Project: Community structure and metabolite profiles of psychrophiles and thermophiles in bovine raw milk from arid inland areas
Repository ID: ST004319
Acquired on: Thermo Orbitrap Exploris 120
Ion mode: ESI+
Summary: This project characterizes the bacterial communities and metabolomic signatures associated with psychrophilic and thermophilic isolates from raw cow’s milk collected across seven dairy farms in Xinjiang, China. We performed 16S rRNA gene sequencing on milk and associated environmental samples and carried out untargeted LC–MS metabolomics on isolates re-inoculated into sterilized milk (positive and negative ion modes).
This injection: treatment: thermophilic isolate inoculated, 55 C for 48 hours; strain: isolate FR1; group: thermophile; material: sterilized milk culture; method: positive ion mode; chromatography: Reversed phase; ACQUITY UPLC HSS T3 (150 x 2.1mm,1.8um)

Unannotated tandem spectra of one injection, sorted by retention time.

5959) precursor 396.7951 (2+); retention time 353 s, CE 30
91.0692 3
119.0859 40
124.2479 3
147.1179 6
184.0753 5
253.7300 3
312.3275 24
313.3319 6
343.7631 7
356.3513 10
365.7786 12
366.2788 7
387.7879 5
396.7954 100
400.3801 9
437.2359 7
438.2385 3
481.2630 27
664.5441 10
665.5433 7
708.5668 7
752.5774 4
770.6008 33
771.6042 17

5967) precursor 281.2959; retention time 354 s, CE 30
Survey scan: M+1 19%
69.0336 1
85.0290 1
99.0443 1
107.0857 1
135.0807 3
246.7761 1
281.2961 100

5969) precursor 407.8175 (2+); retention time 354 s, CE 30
85.8807 19
89.0601 100
93.5679 23
133.0866 22
184.0743 53
228.5439 23
312.3282 40
356.3553 35
360.3172 26
374.3290 36
388.3449 48
400.3832 30
444.4067 82
488.4415 29
492.6742 25
532.4601 29
576.4911 32
638.5226 54
639.5186 31
682.5438 68
683.5569 31
726.5770 47

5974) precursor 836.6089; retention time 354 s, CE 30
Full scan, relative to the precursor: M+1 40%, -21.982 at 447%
92.9592 4
93.0709 2
146.9824 1
184.0742 2
262.2538 1
340.3217 1
652.6031 2
653.6113 2
654.6122 1
836.6097 100

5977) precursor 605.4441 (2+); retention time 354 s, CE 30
132.4494 11
133.0866 34
141.6062 11
149.9349 11
352.2495 11
432.3281 11
440.6216 11
462.3781 13
469.2796 11
499.2130 18
504.2525 11
529.2208 16
545.2194 100
546.2261 29
558.4747 27
573.2149 29
602.5010 40
603.4983 14
646.5311 71
647.5326 17
690.5508 49
691.5588 20
734.5793 32
735.5906 22
749.9223 11
778.5992 20
853.4565 11
884.6500 18
928.7007 29
929.7139 18
972.7258 72
973.7210 37
1016.7532 88
1017.7592 42
1060.7799 50
1061.7767 33

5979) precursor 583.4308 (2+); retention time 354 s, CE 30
133.0867 40
176.2622 10
177.1138 14
194.1120 11
348.5391 10
490.3726 10
514.4500 20
558.4737 25
576.4570 14
602.5033 57
603.5112 26
646.5293 92
647.5312 26
679.4326 10
690.5574 59
691.5589 16
734.5825 31
778.6039 22
840.6443 15
841.6376 12
884.6687 33
885.6777 19
928.6935 68
929.7006 36
972.7234 100
973.7327 61
1016.7580 72
1017.7522 49
1018.7625 17
1060.7759 14
1061.7754 14

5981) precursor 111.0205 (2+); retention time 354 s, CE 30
70.4934 2
77.9989 30
78.9991 4
79.4980 27
87.0043 72
87.5056 8
88.0045 56
88.5034 100
89.0018 11
89.5070 43
90.0085 5
90.5071 12
91.0061 41
91.5046 4
96.0095 2
97.0098 16
98.0074 2
98.5123 53
99.0136 7
99.5126 72
100.0114 82
100.5102 18
108.5181 6
111.0206 52
113.9641 22
115.9644 7
116.9624 7
120.0273 3
131.5339 5
131.9745 9
133.9751 6
134.9728 4
138.9809 5
154.9909 8
156.9913 3
157.9889 4

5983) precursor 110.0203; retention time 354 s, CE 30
42.0340 30
68.9941 2
77.0012 1
77.9989 34
78.9995 2
86.0067 5
87.0043 100
88.0045 24
89.0088 2
90.0082 2
91.0064 1
96.0096 5
97.0098 7
98.0139 5
99.0136 4
100.0116 6
110.0204 32

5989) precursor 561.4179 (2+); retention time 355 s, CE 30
126.9319 8
133.0860 37
378.2856 8
435.7407 10
450.3506 9
476.3980 7
514.4477 29
532.4258 9
546.4439 9
558.4767 40
559.4678 9
602.5017 57
603.5054 20
646.5284 72
647.5320 26
690.5543 56
691.5587 20
734.5853 27
735.5804 12
752.5973 10
778.6071 16
796.6160 15
840.6461 31
841.6435 14
884.6653 84
885.6874 34
886.6743 9
928.6953 100
929.6980 51
930.7057 16
972.7222 88
973.7249 60
1016.7498 33
1017.7611 17
1104.7871 8

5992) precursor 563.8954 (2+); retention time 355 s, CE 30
275.6636 3
349.1831 7
356.7708 8
378.7849 40
379.2865 24
393.2089 12
400.7977 60
401.2993 26
401.8027 6
422.8112 57
423.3152 20
423.8140 7
437.2362 12
444.8242 27
445.3278 14
466.8372 15
467.3420 7
481.2608 11
488.8501 6
489.3534 4
525.2919 9
558.4765 4
563.8952 100
569.3147 5
602.5033 6
646.5313 8
657.3690 4
690.5602 11
691.5569 9
734.5735 17
735.5838 5
778.6124 10
779.6081 6
822.6295 5
1104.7980 8
1105.7968 6

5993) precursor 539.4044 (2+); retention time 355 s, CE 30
133.0865 31
176.6466 7
283.2842 8
402.3202 6
416.3391 6
434.3461 9
470.4248 10
474.3860 7
504.3932 10
514.4509 27
558.4763 34
559.4791 9
577.4479 7
602.4999 62
603.5043 23
646.5291 53
647.5307 15
690.5558 33
691.5617 8
734.5817 13
735.5783 7
752.5903 13
778.6009 11
796.6138 26
797.6146 11
822.6468 7
823.6323 7
840.6460 64
841.6445 32
884.6697 100
885.6721 46
928.6953 88
929.6989 42
972.7239 35
973.7270 17
1060.7681 7

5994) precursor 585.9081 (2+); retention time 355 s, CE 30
133.0863 7
322.3474 4
378.7860 20
379.2862 11
393.2117 6
400.7978 47
401.2987 21
401.7965 5
422.8105 47
423.3127 18
423.8131 4
437.2349 12
444.8235 33
445.3242 19
466.8335 19
467.3377 10
481.2630 11
482.2758 3
488.8510 14
489.3515 8
510.8665 7
525.2879 11
569.3156 7
585.9086 100
602.4943 6
613.3410 4
646.5319 5
657.3657 4
690.5535 9
734.5737 15
735.5911 4
778.6078 9
779.6114 4
822.6276 4
1148.8313 5
1149.8236 4
